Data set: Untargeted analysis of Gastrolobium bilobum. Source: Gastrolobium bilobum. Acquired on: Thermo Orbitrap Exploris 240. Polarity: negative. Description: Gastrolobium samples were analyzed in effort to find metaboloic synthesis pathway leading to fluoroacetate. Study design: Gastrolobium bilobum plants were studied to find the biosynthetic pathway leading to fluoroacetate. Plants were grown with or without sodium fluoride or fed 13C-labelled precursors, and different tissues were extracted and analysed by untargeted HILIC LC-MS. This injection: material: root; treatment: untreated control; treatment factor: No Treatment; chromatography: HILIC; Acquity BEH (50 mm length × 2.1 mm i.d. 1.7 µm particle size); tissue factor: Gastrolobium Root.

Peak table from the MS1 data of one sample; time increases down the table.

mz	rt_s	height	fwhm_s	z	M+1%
256.846	214	1.3e5	8	-	-
144.916	214	6.3e4	4	-	-
185.911	214	8.6e4	11	-	-
293.176	214	5.4e4	4	-	-
191.858	214	5.3e4	6	-	-
197.808	214	1.2e5	6	-	-
277.906	214	5.4e4	7	-	-
117.929	214	1.9e5	5	-	-
218.876	214	9.7e4	9	-	-
80.002	214	4.5e4	11	-	-
144.931	215	5.8e4	4	-	-
196.853	215	1.3e5	10	-	-
195.811	215	9.4e4	7	-	-
68.002	215	1.2e5	4	-	-
100.929	215	5.8e4	2	-	-
199.805	215	6.3e4	6	-	-
130.940	215	5.4e4	3	-	-
142.929	215	3.7e5	7	-	-
130.940	216	7.5e4	1	-	-
227.060	216	4.9e4	1	-	-
144.931	217	6.2e4	3	-	-
98.939	217	4.2e5	7	-	-
68.996	217	1.2e5	2	-	-
142.929	218	4.4e5	5	-	-
98.939	218	4.1e5	1	-	-
298.807	218	4.5e4	2	-	-
115.921	218	4.3e5	10	-	-
100.929	218	6.5e4	2	-	-
144.916	219	6.6e4	3	-	-
100.929	219	6.6e4	2	-	-
68.996	220	7.8e4	3	-	-
130.940	220	7.6e4	4	-	-
100.929	221	6.4e4	3	-	-
144.931	221	8.0e4	7	-	-
100.938	221	7.0e4	4	-	-
227.054	221	5.7e4	3	-	-
359.845	221	5.4e4	7	-	-
144.916	222	6.4e4	1	-	-
108.936	222	4.6e4	6	-	-
100.929	222	6.7e4	2	-	-
208.825	222	4.6e4	5	-	-
219.850	222	4.4e4	7	-	-
115.921	222	4.8e5	3	-	-
144.916	223	7.1e4	6	-	-
227.058	223	6.8e4	8	-	-
100.929	223	6.5e4	3	-	-
98.939	223	4.5e5	5	-	-
100.938	223	6.1e4	2	-	-
144.932	224	6.6e4	1	-	-
68.996	224	8.4e4	2	-	-
142.929	224	4.6e5	4	-	-
308.750	224	5.6e4	3	-	-
100.938	224	7.6e4	1	-	-
115.921	225	4.7e5	2	-	-
319.779	225	4.7e4	2	-	-
328.830	225	4.7e4	3	-	-
91.000	225	2.8e5	2	-	-
142.929	226	4.7e5	2	-	-
100.929	226	6.2e4	3	-	-
68.996	226	7.4e4	1	-	-
144.917	226	4.7e4	1	-	-
115.921	226	4.5e5	1	-	-
144.916	226	7.5e4	3	-	-
115.921	227	4.6e5	1	-	-
